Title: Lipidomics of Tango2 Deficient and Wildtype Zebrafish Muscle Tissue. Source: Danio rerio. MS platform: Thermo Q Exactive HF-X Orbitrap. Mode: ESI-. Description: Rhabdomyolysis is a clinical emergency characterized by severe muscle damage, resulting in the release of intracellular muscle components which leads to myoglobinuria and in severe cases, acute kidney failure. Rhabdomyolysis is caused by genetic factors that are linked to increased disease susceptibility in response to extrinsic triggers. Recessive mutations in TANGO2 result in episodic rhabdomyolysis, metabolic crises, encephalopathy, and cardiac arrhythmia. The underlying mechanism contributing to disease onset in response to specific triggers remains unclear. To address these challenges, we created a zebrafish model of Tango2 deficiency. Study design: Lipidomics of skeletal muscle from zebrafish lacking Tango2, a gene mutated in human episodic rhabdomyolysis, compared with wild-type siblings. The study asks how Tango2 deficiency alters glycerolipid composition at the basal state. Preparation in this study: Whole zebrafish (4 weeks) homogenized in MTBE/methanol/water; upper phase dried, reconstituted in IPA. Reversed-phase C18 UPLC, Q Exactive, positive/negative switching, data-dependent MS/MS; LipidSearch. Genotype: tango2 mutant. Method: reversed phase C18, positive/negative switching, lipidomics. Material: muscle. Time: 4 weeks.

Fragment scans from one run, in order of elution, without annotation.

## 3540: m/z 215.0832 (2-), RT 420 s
54.5302:2 60.5659:2 77.4345:1 116.9951:2 122.8933:5 125.8724:100 126.8802:8 128.9949:3 141.9125:1 153.1275:3 157.8625:27 159.0425:3 166.9926:9 168.1883:2 170.8709:5 182.8595:9 186.8977:2 194.9876:15 195.0072:4 197.1186:2 218.1037:1 219.1353:6

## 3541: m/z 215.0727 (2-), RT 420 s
60.5657:2 78.9177:1 116.9949:3 122.8935:5 125.8724:100 126.8803:8 127.8695:2 128.9948:3 153.1278:2 157.8625:27 159.0417:3 166.9919:7 170.8701:4 171.1020:2 182.8587:12 183.2310:1 186.8974:4 194.9873:12 195.0070:3 197.1181:2 215.0689:3 219.1243:6

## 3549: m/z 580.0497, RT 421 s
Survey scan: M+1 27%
60.9206:1 60.9241:1 64.0060:1 262.8065:1 367.0355:9 491.0457:2 533.0693:1 559.0369:2 560.0412:2 580.0500:100

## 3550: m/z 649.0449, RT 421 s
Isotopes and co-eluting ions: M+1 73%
60.9208:2 60.9239:2 69.0739:1 114.0716:1 142.0556:1 213.0138:2 347.0098:3 348.0146:1 367.0179:2 387.0227:2 435.0236:21 580.0508:2 629.0393:3 649.0460:100

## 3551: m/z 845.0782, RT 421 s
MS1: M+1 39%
60.9196:80 77.9217:26 301.7057:100 682.7028:30 703.4697:62 718.6534:30 845.0765:68

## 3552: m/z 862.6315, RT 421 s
213.0145:77 219.1219:100 219.1468:52 363.8707:32 435.0197:36 656.7497:35

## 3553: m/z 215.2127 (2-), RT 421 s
60.5658:1 99.9254:1 116.9954:1 122.8936:4 123.9013:1 125.8725:100 126.8803:7 127.8694:2 128.9952:2 153.1278:3 157.8625:26 159.0423:2 166.9926:7 170.8706:3 182.8588:7 186.8978:3 194.9874:9 195.0060:2 197.1180:2 219.1226:4

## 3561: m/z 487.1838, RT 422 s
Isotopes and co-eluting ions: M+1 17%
51.9915:2 73.0397:73 85.0399:5 111.9039:2 160.8426:3 173.0584:10 219.0383:13 259.1068:100 275.0429:2 301.1181:4 426.9877:3 487.1830:61

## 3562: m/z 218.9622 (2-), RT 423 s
60.5678:7 127.8693:7 128.8698:6 129.8662:17 135.0241:9 154.9912:8 158.8930:8 159.8932:8 160.8415:100 166.8661:6 170.9870:11 174.9895:46 175.0374:10 178.9919:13 184.8762:14 198.9821:17 198.9996:14 201.8344:28 201.8792:12 202.8862:14

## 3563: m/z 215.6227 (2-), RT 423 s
60.9214:2 61.9872:1 122.8936:3 125.8724:100 126.8802:8 127.8690:2 128.9953:1 153.1277:2 157.8625:27 159.0419:1 166.9926:3 170.8703:4 182.8594:3 194.9874:5 195.0049:1 197.1188:1

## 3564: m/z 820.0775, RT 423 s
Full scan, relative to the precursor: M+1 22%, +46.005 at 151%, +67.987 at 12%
219.1071:32 219.1318:38 452.0118:17 511.1929:18 820.0715:100

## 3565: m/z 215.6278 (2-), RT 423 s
61.9873:2 116.9953:1 122.8932:2 125.8724:100 126.8801:8 127.8702:1 128.9949:1 157.8625:27 159.0417:1 166.9922:3 170.8710:4 182.8593:2 194.9872:6 197.1174:1 219.1171:3

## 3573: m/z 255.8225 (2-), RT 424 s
112.9850:1 201.8350:1 217.8503:2 219.8455:100 255.8228:2

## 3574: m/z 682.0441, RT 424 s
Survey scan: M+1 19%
62.8951:4 69.0023:4 143.0106:19 144.0984:4 160.8413:7 213.0144:42 219.0582:14 229.0082:5 239.0114:6 349.2701:4 453.0340:100 650.0486:8 682.0417:54

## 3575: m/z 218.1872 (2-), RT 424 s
60.6025:2 61.9872:2 122.8932:1 127.8695:100 128.8775:8 142.8979:1 154.9911:2 157.8847:1 158.8462:6 158.8924:2 159.8595:25 160.8419:2 170.9867:2 172.8676:4 173.9966:2 174.9892:8 178.9921:4 181.8978:5 190.9921:2 198.9815:3 198.9993:3 199.8378:2

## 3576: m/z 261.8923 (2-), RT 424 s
60.5561:3 99.9250:5 153.8680:4 160.8417:27 184.8764:4 201.8347:3 202.8877:8 210.8927:9 219.5046:5 219.5293:5 219.8456:100 220.8542:7 223.8394:52 224.9087:9 225.7985:4 225.8376:8 228.9026:20 241.9935:3 242.9185:20 246.8693:38 261.8929:52 279.8573:10

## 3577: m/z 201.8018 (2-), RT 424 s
61.9874:1 141.8674:6 159.8782:3 159.8930:15 164.8357:100 166.8327:31 184.8773:2 201.8019:85 219.5143:2 219.8453:7

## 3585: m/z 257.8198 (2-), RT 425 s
219.8454:46 221.8424:100 257.8196:2

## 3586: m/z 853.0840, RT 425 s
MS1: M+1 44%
188.8772:9 216.0023:100 279.2342:14 741.0499:9 853.0858:41

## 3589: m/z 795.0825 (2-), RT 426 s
55.6445:34 60.9183:73 62.3086:25 78.1637:24 82.8851:24 87.2743:27 107.4016:27 115.9501:29 301.6572:84 702.5452:34 795.0740:100

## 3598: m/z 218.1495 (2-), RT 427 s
60.5678:2 61.9874:2 127.8696:100 128.8780:7 142.8971:1 157.8834:2 158.8460:5 158.8925:2 159.8597:27 167.9992:2 170.9868:2 172.8672:3 173.9958:3 174.9897:10 178.9924:3 181.8972:6 182.8810:2 185.0849:2 198.9813:4 198.9995:3 199.8399:2 230.7281:2

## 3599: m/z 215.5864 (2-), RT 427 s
61.9872:1 122.8936:3 125.8725:100 126.8803:8 127.8691:1 128.9947:2 153.1277:2 157.8626:26 159.0420:2 166.9926:4 170.8707:4 182.8583:4 194.9873:6 195.0073:2 197.1186:1 219.1325:3

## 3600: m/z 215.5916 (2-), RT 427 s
60.7484:1 60.7515:2 61.9874:1 116.9950:1 122.8936:3 125.8725:100 126.8801:7 127.8695:1 128.9950:1 153.1276:2 157.8627:27 159.0427:1 166.9929:3 170.8710:3 182.8598:3 194.9875:5 195.0053:1 197.1173:1

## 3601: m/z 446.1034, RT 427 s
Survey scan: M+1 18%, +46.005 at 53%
82.8720:2 120.1528:2 160.8421:6 162.8387:100 164.8365:3 215.8808:19 318.1007:2 411.1364:2 446.1037:34

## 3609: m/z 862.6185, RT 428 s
87.9036:13 213.0148:38 215.9655:100 215.9911:37 224.2602:13 224.8665:12 435.0222:17 616.6594:14

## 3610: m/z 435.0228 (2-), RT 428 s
60.9242:1 90.3805:1 233.0061:1 327.0074:2 347.0110:3 354.9823:1 367.0193:1 374.9961:1 391.0269:1 395.0090:1 408.2359:1 415.0164:2 419.2883:1 435.0237:100

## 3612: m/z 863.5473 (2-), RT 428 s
60.7670:20 94.6297:10 116.2413:8 213.0150:30 215.7624:100 320.5396:13 547.1658:10

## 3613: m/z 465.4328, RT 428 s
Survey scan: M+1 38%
59.0237:2 96.9593:4 146.9380:4 168.9616:2 190.9275:2 216.8475:2 219.8460:2 444.9977:3 465.4323:100

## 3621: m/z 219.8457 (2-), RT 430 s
129.8666:2 159.8944:1 160.8417:10 184.8761:1 201.8348:1 201.8802:1 202.8869:2 215.8020:2 219.8456:100 237.8564:1

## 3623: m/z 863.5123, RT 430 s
170.2020:17 213.0144:57 215.8955:100 215.9219:80 540.7233:15

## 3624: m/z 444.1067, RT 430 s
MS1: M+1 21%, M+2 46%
80.9153:2 109.0689:2 160.8417:100 162.8384:10 292.0722:1 301.7034:2 317.3499:2 403.9871:2 409.1356:2 444.1068:48

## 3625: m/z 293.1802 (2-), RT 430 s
60.6266:2 69.3292:1 93.3253:1 96.9592:47 103.9193:2 140.9947:1 159.3174:1 162.8390:1 164.8355:1 177.7920:1 178.9931:1 202.2434:1 217.5317:5 226.8608:1 233.0039:2 242.9874:2 244.9835:2 249.1886:1 252.9896:4 272.9968:5 293.1800:100 301.6660:1

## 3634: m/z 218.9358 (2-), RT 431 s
61.9873:8 127.8695:13 129.8664:16 132.9902:9 142.8979:8 154.9916:7 158.8932:11 159.8930:8 160.8418:100 166.8656:9 170.9870:17 174.9895:57 175.0369:12 178.9925:16 184.8764:11 190.9921:12 198.9821:19 199.0005:23 201.8351:32 201.8790:8 202.8867:14

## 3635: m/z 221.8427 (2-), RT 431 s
161.8936:1 162.8387:14 176.8368:2 184.8768:1 186.8732:1 201.8793:1 202.8866:1 203.8317:3 203.8761:1 204.8838:1 219.8453:1 221.8427:100

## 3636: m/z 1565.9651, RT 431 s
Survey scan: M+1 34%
157.1063:20 219.1346:100 228.6657:24 312.3544:22 598.9963:24 646.3209:34 1405.9370:31

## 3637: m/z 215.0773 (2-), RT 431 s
60.5649:1 61.9874:2 72.5824:1 78.9180:2 116.9951:1 122.8936:6 125.8726:100 126.8806:6 128.9951:2 153.1280:3 157.8627:28 159.0420:3 164.9955:1 166.9923:7 170.8710:2 175.0013:2 182.8599:9 186.8974:4 194.9874:12 195.0063:3 197.1181:3 219.1152:3

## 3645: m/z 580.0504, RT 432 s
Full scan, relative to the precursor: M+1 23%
60.9226:1 367.0368:6 471.0322:1 491.0479:2 559.0363:2 560.0430:2 580.0504:100

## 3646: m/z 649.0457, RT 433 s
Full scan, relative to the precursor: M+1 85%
213.0141:2 219.1461:4 339.3045:2 347.0101:3 367.0233:2 435.0231:22 496.1309:1 501.0172:2 512.4831:1 580.0516:2 627.3874:1 629.0387:3 649.0464:100

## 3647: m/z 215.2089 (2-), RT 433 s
51.0170:1 59.0129:1 60.5681:1 116.9950:2 122.8935:5 125.8725:100 126.8806:6 127.8695:1 128.9953:4 153.1275:2 157.8626:28 159.0424:3 166.9924:6 167.0081:1 170.8705:4 182.8597:9 186.8984:3 194.9877:10 195.0071:3 197.1185:2 219.1282:3 219.1541:2

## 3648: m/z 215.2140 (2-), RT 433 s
50.9463:1 58.9582:1 60.9220:4 61.9876:1 62.9760:1 81.7430:1 116.9951:2 122.8935:4 125.8725:100 126.8802:7 128.9954:3 129.9610:1 153.1278:2 157.8626:25 159.0420:2 166.9921:7 170.8705:3 182.8595:8 186.8984:2 194.9876:12 195.0062:2 197.1180:3

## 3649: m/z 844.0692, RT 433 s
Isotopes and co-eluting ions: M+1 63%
60.9168:66 60.9198:77 123.9623:51 207.9457:45 275.2032:78 301.2184:71 376.1898:43 701.9510:100 844.0782:63

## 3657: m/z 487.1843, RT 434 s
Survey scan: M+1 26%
60.9214:4 60.9245:3 67.0326:3 73.0397:82 85.0399:7 160.8406:3 164.1749:2 164.2008:2 173.0583:8 259.1070:100 406.9910:3 426.9919:3 487.1845:59

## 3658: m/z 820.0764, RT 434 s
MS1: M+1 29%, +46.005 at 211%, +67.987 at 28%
129.1452:14 150.1404:13 205.1048:15 219.1220:72 277.2182:20 399.6600:16 572.3262:14 820.0737:100

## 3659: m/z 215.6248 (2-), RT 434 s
60.5669:1 61.9872:2 116.9953:1 122.8930:4 125.8725:100 126.8803:7 128.9948:1 132.5029:1 153.1277:2 157.8627:30 159.0418:1 166.9920:4 170.8706:4 182.8586:3 194.9872:7 195.0069:2 197.1182:1 219.1184:3

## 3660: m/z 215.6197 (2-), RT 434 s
51.1500:1 60.9206:2 60.9236:1 103.0328:1 107.4698:1 116.9953:1 122.8934:3 125.8725:100 126.8800:6 128.9952:2 153.1287:3 157.8626:29 159.0431:2 166.9926:5 167.0097:1 170.8708:5 182.8591:3 194.9876:8 195.0065:2 197.1174:1 219.1212:2 239.1523:1

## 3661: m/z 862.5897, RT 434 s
60.9188:86 96.9333:34 213.0137:100 301.7098:69 350.7774:35 427.2615:36 671.7999:37 702.3967:55

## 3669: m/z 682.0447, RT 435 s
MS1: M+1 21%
95.9425:3 143.0109:18 160.8417:4 210.9748:4 213.0149:34 218.1758:5 218.2016:15 453.0335:100 650.0513:10 682.0449:50

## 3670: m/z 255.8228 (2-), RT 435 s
112.9846:1 201.8351:2 215.8817:2 217.8500:2 219.8455:100 255.8223:2

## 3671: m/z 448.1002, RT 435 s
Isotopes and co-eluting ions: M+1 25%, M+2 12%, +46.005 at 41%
162.8385:9 163.8391:1 164.8358:100 411.1353:2 413.1319:2 448.1017:37

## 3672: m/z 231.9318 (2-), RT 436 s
60.7733:15 84.9376:27 99.9249:93 100.9326:34 115.9198:60 116.9277:48 127.8695:86 128.8772:15 129.9358:34 142.9434:33 143.9515:53 144.9226:17 157.9309:14 159.0425:15 159.8599:22 160.0459:14 175.9416:100 186.9348:49 187.9417:59 215.6899:19 215.7165:50 218.9237:14

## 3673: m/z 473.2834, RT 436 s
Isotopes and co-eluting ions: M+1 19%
53.0143:1 160.8417:2 162.8382:2 205.1599:6 301.7038:3 347.0185:2 373.0075:2 392.9908:2 452.9819:2 457.2542:2 473.2837:100

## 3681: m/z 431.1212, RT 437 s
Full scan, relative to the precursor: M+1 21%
57.0083:4 143.0494:7 162.8388:2 164.8952:19 171.0561:6 173.0581:40 175.0417:3 199.0376:66 211.0689:4 217.0484:3 218.1534:13 231.0108:6 231.0752:100 278.9883:2 370.9932:3 390.9916:8 411.0061:11 412.0122:2 431.1197:14

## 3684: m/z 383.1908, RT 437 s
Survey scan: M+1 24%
60.9204:4 60.9240:4 83.0492:3 84.9375:11 99.9249:46 100.9329:16 113.9961:2 115.9201:18 116.9278:100 128.8776:2 160.8423:2 221.8886:2 274.9943:2 314.9898:2 322.9924:5 339.2014:5 342.9800:5 353.1785:4 362.9901:4 366.0240:2 371.1888:4 383.1903:88

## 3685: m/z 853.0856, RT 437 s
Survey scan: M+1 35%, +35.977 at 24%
60.9200:33 61.9305:14 95.8767:15 128.8517:15 152.9938:21 210.1261:15 213.0152:17 241.0128:21 277.2172:100 301.7029:50 702.3948:18 853.0869:53

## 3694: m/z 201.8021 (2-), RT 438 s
141.8676:4 159.8783:2 159.8935:7 164.8357:100 166.8327:29 184.8760:1 201.8019:84 219.8456:6

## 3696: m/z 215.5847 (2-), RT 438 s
59.0131:3 60.7460:3 60.7490:2 61.9875:3 64.8735:1 116.9953:3 122.8937:3 125.8725:100 126.8801:8 127.8686:2 128.9954:4 153.1284:3 157.8625:29 159.0424:3 166.9931:9 167.0086:2 170.8711:3 175.0017:3 182.8599:21 194.9876:12 195.0078:4 197.1175:2

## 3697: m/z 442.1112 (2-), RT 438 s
60.7437:1 60.7466:2 96.9589:3 125.8721:1 158.8463:100 160.8414:3 162.8388:1 215.9142:10 407.1404:4 421.9978:2 442.1110:39

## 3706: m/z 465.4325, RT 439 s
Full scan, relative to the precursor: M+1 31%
61.9874:1 96.9589:1 144.8733:1 190.9279:1 217.2665:4 429.9991:1 465.4322:100

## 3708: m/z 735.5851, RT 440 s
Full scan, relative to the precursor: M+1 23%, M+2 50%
72.0326:10 216.0271:100 301.7048:16 415.7056:13

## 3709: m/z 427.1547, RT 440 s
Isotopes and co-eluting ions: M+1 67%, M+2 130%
79.9563:2 80.9640:7 82.9613:2 116.9277:2 144.8964:2 159.8934:21 160.8923:100 216.0288:17 258.2245:1 286.0040:2 366.9966:3 386.9968:3 406.9669:6 427.1553:94

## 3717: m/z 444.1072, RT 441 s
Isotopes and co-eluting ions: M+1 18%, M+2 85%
125.8725:1 160.8418:100 196.8868:1 219.0078:1 409.1381:3 444.1070:40

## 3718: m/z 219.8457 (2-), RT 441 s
125.8725:3 129.8664:1 160.8417:93 184.8761:1 201.8350:3 202.8868:2 217.5330:1 219.8456:100

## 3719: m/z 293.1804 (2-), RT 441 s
96.9592:51 164.8364:1 193.1607:1 217.5160:1 217.5477:1 233.0037:1 242.9855:1 252.9876:2 272.9991:3 293.1800:100 301.6609:1
